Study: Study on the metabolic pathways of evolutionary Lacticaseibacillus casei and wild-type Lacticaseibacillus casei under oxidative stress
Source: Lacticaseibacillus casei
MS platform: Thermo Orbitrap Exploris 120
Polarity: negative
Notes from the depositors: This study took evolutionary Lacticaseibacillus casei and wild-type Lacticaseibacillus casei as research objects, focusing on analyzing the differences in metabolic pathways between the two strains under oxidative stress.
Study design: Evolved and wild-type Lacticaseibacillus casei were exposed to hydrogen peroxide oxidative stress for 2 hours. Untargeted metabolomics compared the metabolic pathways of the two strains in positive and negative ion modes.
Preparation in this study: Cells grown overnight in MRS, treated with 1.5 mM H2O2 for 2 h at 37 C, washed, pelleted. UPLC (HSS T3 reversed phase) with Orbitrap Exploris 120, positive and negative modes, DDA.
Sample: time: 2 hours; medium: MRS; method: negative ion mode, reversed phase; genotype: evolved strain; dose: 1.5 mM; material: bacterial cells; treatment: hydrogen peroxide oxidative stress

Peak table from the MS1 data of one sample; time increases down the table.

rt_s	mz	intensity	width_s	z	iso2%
179	412.1838	6.1e5	3	-	-
179	227.1037	2.8e6	2	1	-
179	316.1515	1.9e6	3	1	-
179	288.1566	1.4e6	2	-	-
179	628.2580	1.1e6	4	-	-
179	653.3628	6.9e5	2	1	-
179	331.1620	5.1e5	2	-	-
179	802.8460	4.9e5	3	2	-
179	275.1039	4.3e5	2	-	-
180	586.2845	3.2e6	2	1	-
180	330.2035	2.1e6	2	1	-
180	831.3571	1.0e6	2	2	-
180	431.1785	5.1e5	4	-	-
180	364.1281	4.9e5	2	-	-
180	399.1885	1.8e6	2	1	-
180	446.1684	1.1e6	2	1	-
180	584.2689	7.2e5	2	-	-
180	533.2098	6.6e5	2	-	-
180	526.2634	6.5e5	3	-	-
180	579.2414	4.9e5	5	-	-
180	676.3073	4.9e5	2	-	-
180	440.2514	3.4e6	2	1	-
180	920.4127	1.6e6	2	1	18
180	708.3327	1.1e6	3	1	-
180	472.2049	5.5e5	3	-	-
181	710.3482	1.7e6	2	1	-
181	318.1097	6.2e5	2	-	-
181	318.1671	6.0e5	2	-	-
181	413.1695	4.4e5	2	-	-
181	773.3518	1.6e6	2	2	-
181	754.3389	1.6e6	2	1	-
181	726.8225	1.5e6	2	2	-
181	719.2997	1.2e6	3	1	-
181	358.1982	1.2e6	2	-	-
181	821.3497	1.1e6	2	2	-
181	389.0725	7.9e5	2	1	-
181	369.2143	6.7e5	2	-	-
181	438.2358	6.0e5	2	-	-
181	74.8081	5.3e5	2	-	-
181	445.1938	5.2e5	2	-	-
181	805.3500	4.9e5	2	1	-
181	776.3595	4.8e5	3	1	85
181	356.1462	2.9e6	2	1	-
181	268.1779	1.8e6	2	1	-
181	556.2739	1.5e6	8	1	-
181	948.9290	9.2e5	2	2	-
181	971.9319	6.7e5	2	2	-
181	397.2207	4.7e5	2	-	-
181	796.8455	4.4e5	3	2	-
181	632.3054	1.3e6	3	1	-
181	798.3637	1.2e6	2	1	-
181	904.4179	1.1e6	2	1	14
181	797.4171	1.1e6	2	1	15
181	391.2086	9.3e5	3	-	-
182	734.3485	2.8e6	2	1	9
182	936.4077	2.8e6	2	1	16
182	688.3171	7.1e5	2	-	-
182	667.3061	5.2e5	3	1	-
182	258.1459	2.1e6	2	-	-
182	451.6289	2.0e6	2	2	-
182	904.2658	1.9e6	2	1	14
182	809.3817	8.9e5	3	1	-
182	609.6667	8.3e5	2	2	-
182	300.1929	6.3e5	3	-	-
182	509.1661	5.3e5	3	-	-
182	866.4011	5.2e5	2	-	-
182	669.3220	4.6e5	2	-	-
182	283.1201	1.0e6	2	-	-
182	302.1622	9.1e5	2	-	-
182	893.3820	8.3e5	2	1	25
182	454.2666	5.4e5	3	-	-
182	648.2734	3.1e6	3	1	11
182	302.1358	2.3e6	2	1	-
182	751.8309	9.4e5	3	2	-
182	585.2710	6.9e5	2	-	-
182	545.1295	5.5e5	2	-	-
182	357.2144	4.5e5	2	-	-
182	847.3959	4.4e5	2	-	-
182	380.1458	4.4e5	2	-	-
183	422.1566	1.7e6	2	1	-
183	385.2091	6.4e5	3	-	-
183	973.4494	6.1e5	2	1	-
183	500.2352	4.8e5	2	-	-
183	540.2789	4.3e5	3	-	-
183	443.1800	4.3e5	3	-	-
183	851.4388	2.3e6	2	1	15
183	321.1092	1.9e6	2	1	-
183	754.2872	1.5e6	2	2	-
183	275.1037	1.4e6	2	1	-
183	767.3700	5.6e5	2	-	-
183	308.1253	4.7e5	2	-	-
183	734.3114	1.2e6	2	1	-
183	654.1906	9.3e5	2	2	-
183	678.2929	5.7e5	4	-	-
183	484.2054	5.5e5	2	-	-
184	762.3066	8.8e5	2	1	-
184	308.1383	6.6e5	2	-	-
184	830.3874	6.0e5	2	2	-
184	528.2795	5.7e5	2	-	-
184	995.4439	5.5e5	2	1	-
184	790.3376	5.0e5	4	-	-
184	572.2678	4.7e5	2	-	-
184	930.4460	4.7e5	2	1	-
184	341.1828	2.4e6	3	1	-
184	302.1721	9.6e5	3	-	-
184	810.3645	5.6e5	2	1	-
184	862.3694	5.3e5	3	1	-
184	335.1357	5.3e5	2	-	-
184	594.2890	5.2e5	3	1	-
184	434.2144	4.5e5	2	-	-
184	516.2303	4.3e5	2	-	-
184	933.4460	4.2e5	2	1	-
184	245.1143	1.9e6	2	1	-
184	677.2899	1.5e6	3	-	-
184	543.2422	1.3e6	3	1	-
184	691.2793	1.2e6	2	1	16
184	628.2953	1.1e6	4	1	-
184	596.3050	7.8e5	4	1	-
184	527.2838	7.0e5	2	-	-
184	573.2513	6.5e5	3	-	-
184	805.3871	6.2e5	2	-	-
184	590.2496	5.2e5	2	1	-
184	145.0506	5.0e5	2	-	-
184	360.1411	4.6e5	2	-	-
184	402.1989	4.2e5	3	-	-
184	613.2955	2.7e6	2	1	-
184	552.2790	2.6e6	2	1	-
184	525.2679	1.8e6	3	-	-
184	783.3455	1.7e6	2	2	-
184	215.1037	1.1e6	2	-	-
184	251.1037	8.0e5	2	-	-
184	880.4187	7.9e5	2	1	-
184	681.3218	7.0e5	8	-	-
185	598.2842	1.5e6	3	1	-
185	559.2737	1.3e6	2	1	-
185	715.3267	1.0e6	2	1	-
185	470.1905	9.9e5	2	1	-
185	586.2843	9.9e5	3	-	-
185	631.1879	8.7e5	3	2	-
185	835.3987	7.3e5	3	1	-
185	421.1848	6.4e5	2	-	-
185	569.6836	6.3e5	4	2	-
185	439.2198	5.5e5	2	-	-
185	498.1370	5.3e5	3	-	-
185	470.2256	2.0e6	3	1	-
185	341.1465	1.2e6	3	1	-
185	350.1356	1.1e6	2	-	-
185	917.3715	1.0e6	2	2	-
185	977.4339	7.2e5	2	1	23
185	428.1781	4.4e5	3	-	-
185	365.1352	3.5e6	3	1	-
185	513.2316	2.1e6	3	1	-
185	499.2523	1.9e6	2	1	-
185	728.3226	1.7e6	3	-	-
185	298.1409	1.3e6	2	-	-
185	780.3196	1.2e6	2	2	-
185	853.3697	1.2e6	3	1	-
185	676.3067	1.1e6	3	-	-
185	806.3815	9.6e5	3	2	-
185	343.1298	7.1e5	2	-	-
185	843.3691	6.8e5	3	2	-
185	443.2266	6.7e5	1	-	-
185	740.3598	6.2e5	3	1	-
185	852.3822	5.4e5	2	2	-
185	401.1118	4.7e5	3	-	-
185	371.2298	4.3e5	1	-	-
185	743.8323	4.3e5	3	-	-
186	517.2269	3.1e6	3	1	-
186	278.1147	2.5e6	2	1	-
186	346.1618	2.4e6	4	-	-
186	344.1825	2.3e6	2	-	-
186	729.3040	1.8e6	2	1	-
186	281.0813	1.5e6	2	-	-
186	633.7905	1.4e6	2	2	-
186	223.0725	9.2e5	2	-	-
186	778.3755	7.3e5	2	1	-
186	292.1304	6.8e5	2	-	-
186	290.0882	5.3e5	3	-	-
186	84.7051	4.4e5	2	-	-
186	459.6263	1.3e6	2	1	-
186	180.0666	9.9e5	2	-	-
186	400.2201	6.3e5	3	-	-
186	508.1687	5.6e5	2	-	-
186	776.3371	5.4e5	3	-	-
186	229.1558	3.4e6	2	1	-
186	620.2688	3.4e6	2	1	8
186	806.3331	2.8e6	2	1	-
186	901.3760	1.3e6	2	2	-
186	375.1885	1.1e6	2	1	-
186	348.1200	9.4e5	2	1	-
186	397.1739	8.1e5	2	-	-
186	949.4391	8.0e5	3	2	-
186	322.1411	7.3e5	3	-	-
186	359.0620	5.9e5	2	-	-
186	318.1671	5.6e5	2	-	-
186	743.2511	5.5e5	2	-	-
186	847.3312	4.9e5	2	-	-
186	799.3599	4.8e5	3	1	-
186	920.2602	4.7e5	2	1	-
186	355.1985	3.3e6	2	1	-
186	751.8064	3.0e6	2	2	-
186	357.2506	6.9e5	4	-	-
186	617.2611	6.7e5	3	1	-
186	657.3218	6.1e5	3	-	-
186	308.1253	4.8e5	3	-	-
187	286.1773	9.7e5	3	-	-
187	658.3045	8.3e5	3	1	-
187	800.8301	7.2e5	3	2	-
187	724.3639	6.2e5	2	1	-
187	992.3962	1.8e6	2	1	13
187	336.1566	8.7e5	2	-	-
187	557.2559	8.1e5	4	1	-
187	549.2791	6.5e5	4	1	-
187	590.2702	5.6e5	2	-	-
187	464.1923	5.2e5	2	-	-
187	844.9011	4.8e5	2	2	-
187	839.3908	4.4e5	3	-	-
187	501.2317	2.2e6	2	1	-
187	332.1254	8.6e5	2	-	-
187	358.1982	8.3e5	2	-	-
187	893.8996	4.7e5	3	2	-
188	624.3000	2.1e6	3	1	-
188	826.3591	2.0e6	3	1	-
188	722.3485	4.6e5	3	-	-
188	815.8354	4.5e5	3	2	-
188	849.3757	4.5e5	3	2	-
188	582.2531	3.5e6	3	1	-
188	258.1460	2.9e6	2	1	-
188	640.2948	1.6e6	2	1	-
188	611.3160	1.5e6	2	1	-
188	259.1300	1.1e6	2	-	-
188	300.1929	5.8e5	2	-	-
188	201.1245	5.3e5	2	-	-
188	501.1639	4.9e5	2	-	-
188	525.2320	4.6e5	3	-	-
188	865.8859	4.6e5	3	2	-
188	750.3055	1.2e6	2	1	-
188	314.1359	7.4e5	2	-	-
188	667.3422	6.9e5	2	1	-
188	875.4288	5.3e5	3	1	-
188	752.3586	4.9e5	3	-	-
188	355.1622	1.7e6	2	1	-
188	394.1619	7.7e5	3	1	-
188	535.2262	6.4e5	3	-	-
188	600.2999	5.9e5	3	-	-
188	602.2799	5.3e5	3	-	-
188	522.2327	4.3e5	3	-	-
189	456.1740	1.3e6	3	1	-
189	374.1725	9.9e5	3	1	-
189	251.1136	8.5e5	2	-	-
189	403.1835	8.5e5	3	-	-
189	293.1507	8.4e5	2	-	-
189	449.2041	6.3e5	2	-	-
189	371.1934	5.6e5	7	-	-
189	775.3500	5.5e5	2	2	-
189	330.1671	2.2e6	5	1	-
189	372.2137	7.2e5	2	-	-
189	736.3640	6.8e5	2	1	-
189	727.3263	5.8e5	7	-	-
189	540.2302	5.7e5	2	-	-
189	551.6873	2.6e6	2	2	-
189	682.2580	2.6e6	2	1	-
189	302.1722	1.5e6	2	1	-
189	320.1616	1.5e6	2	1	-
189	387.1888	8.8e5	3	-	-
189	324.1303	8.6e5	2	-	-
189	560.2602	8.4e5	2	-	-
189	263.0804	7.9e5	2	-	-
189	610.2489	7.0e5	3	1	-
189	512.2727	5.9e5	1	-	-
189	431.1949	5.5e5	2	-	-
189	792.8327	5.4e5	3	2	-
189	568.2376	5.3e5	2	-	-
189	515.2475	5.1e5	3	-	-
189	902.3997	5.1e5	4	2	-
189	989.4346	4.4e5	2	1	-
189	548.2736	4.2e5	1	-	-
189	614.2793	3.6e6	2	1	8
189	841.3772	2.4e6	2	2	-
189	288.1565	1.8e6	2	1	-
189	183.1139	1.1e6	2	-	-
189	373.2086	1.0e6	2	1	-
189	389.1926	8.1e5	11	-	-
189	629.2792	7.3e5	2	1	-
189	541.2267	6.8e5	3	-	-
189	788.8477	6.6e5	2	2	-
189	334.1410	6.2e5	3	-	-
189	837.4105	4.9e5	2	1	-
189	273.1093	4.8e5	2	-	-
189	332.1827	4.7e5	2	-	-
189	498.2568	4.3e5	2	-	-
190	762.3499	2.8e6	3	1	12
190	341.1829	2.5e6	2	1	-
190	378.1669	1.4e6	2	-	-
190	161.0820	1.1e6	2	-	-
190	460.2050	9.3e5	4	1	-
190	292.1304	8.2e5	2	-	-
190	552.2424	7.7e5	2	-	-
190	420.1413	7.0e5	2	-	-
190	728.3622	5.9e5	2	-	-
190	226.1198	5.4e5	2	-	-
190	660.3118	5.2e5	2	2	-
190	668.2894	5.1e5	2	1	-
190	638.2797	2.4e6	2	1	-
190	965.4706	2.3e6	2	1	13
190	426.2356	1.8e6	2	1	-
190	251.1038	1.1e6	2	-	-
190	470.1901	1.1e6	3	1	-
190	855.3857	9.2e5	3	1	-
190	412.1837	7.7e5	3	-	-
190	470.2622	7.7e5	2	1	-
190	235.1088	6.7e5	2	-	-
190	634.2474	4.4e5	2	-	-
190	342.1305	1.5e6	2	-	-
190	835.3589	9.6e5	2	1	-
190	484.2061	6.9e5	2	-	-
190	459.2465	6.8e5	2	-	-
190	993.4660	6.1e5	3	1	-
190	882.4051	4.9e5	3	-	-
190	959.4212	4.5e5	2	-	-
191	409.2456	2.2e6	3	1	-
191	388.1725	2.2e6	2	1	-
191	937.9128	1.6e6	2	2	-
191	336.1202	1.1e6	2	1	-
191	457.2294	1.1e6	2	-	-
191	386.2039	7.2e5	2	-	-
191	697.3164	6.8e5	3	1	-
191	612.2995	5.8e5	4	1	-
191	290.0882	4.9e5	2	-	-
191	603.2630	4.3e5	3	-	-
191	814.3601	4.3e5	3	1	-
191	389.0726	1.0e6	2	-	-
191	679.3063	9.1e5	2	1	-
191	807.4016	7.8e5	2	-	-
191	316.1878	6.9e5	2	-	-
191	682.3541	6.6e5	2	-	-
191	408.1413	5.8e5	2	-	-
191	569.2579	2.7e6	2	1	13
191	784.3488	1.8e6	3	1	-
191	556.2614	1.1e6	2	-	-
191	360.1776	7.5e5	2	-	-
191	431.1786	7.5e5	3	-	-
191	393.1409	6.4e5	2	-	-
191	344.2188	6.2e5	2	-	-
191	881.4014	6.1e5	3	-	-
191	584.3024	5.4e5	4	-	-
192	502.2156	2.8e6	2	1	-
192	484.2413	2.2e6	2	1	-
192	344.1826	1.5e6	2	-	-
192	829.3698	1.4e6	2	1	15
192	469.2416	1.4e6	3	-	-
192	543.2424	1.3e6	3	1	-
192	278.1147	1.2e6	2	-	-
192	260.1041	1.1e6	2	-	-
192	427.2198	1.1e6	3	-	-
192	920.4128	8.6e5	2	1	-
192	577.2264	8.6e5	3	1	-
192	710.3493	7.4e5	3	-	-
192	622.3215	5.0e5	2	-	-
192	587.2678	4.9e5	4	-	-
192	366.1305	1.6e6	2	1	-
192	671.3016	1.2e6	4	1	-
192	711.3305	1.2e6	3	1	-
192	903.3849	9.2e5	3	1	-
192	308.1253	6.9e5	2	-	-
192	978.4557	6.8e5	2	1	-
192	391.2088	5.7e5	3	-	-
192	449.2041	3.3e6	2	1	-
192	369.1779	3.1e6	2	1	-
192	328.1515	2.6e6	2	1	-
192	632.2688	1.1e6	2	1	-
192	298.1409	1.1e6	2	1	-
192	495.2574	8.4e5	3	-	-
192	372.1411	5.1e5	2	-	-
192	783.3533	5.1e5	3	-	-
192	391.1386	4.4e5	2	-	-
192	695.3359	4.3e5	4	-	-
192	401.2403	4.3e5	2	-	-
192	259.1300	2.0e6	2	1	-
192	376.1876	1.4e6	2	1	-
192	664.2683	1.1e6	3	1	-
192	627.3114	9.2e5	4	-	-
192	559.6847	7.0e5	2	-	-
192	685.3147	6.9e5	4	1	-
192	555.2779	6.9e5	2	-	-
192	293.1143	6.1e5	2	-	-
192	542.2132	5.2e5	2	-	-
192	387.2247	5.1e5	3	-	-
192	358.1983	4.3e5	2	-	-
193	608.3052	1.4e6	2	1	-
193	628.2924	1.1e6	2	1	-
193	322.1410	7.1e5	3	-	-
193	544.2648	4.5e5	2	-	-
193	541.2623	2.0e6	3	1	-
193	604.2468	1.8e6	2	1	10
193	470.2258	1.6e6	2	1	-
193	604.2777	1.3e6	3	1	-
193	786.3656	1.1e6	2	1	-
193	885.9018	1.0e6	2	2	-
193	718.8195	7.1e5	3	2	-
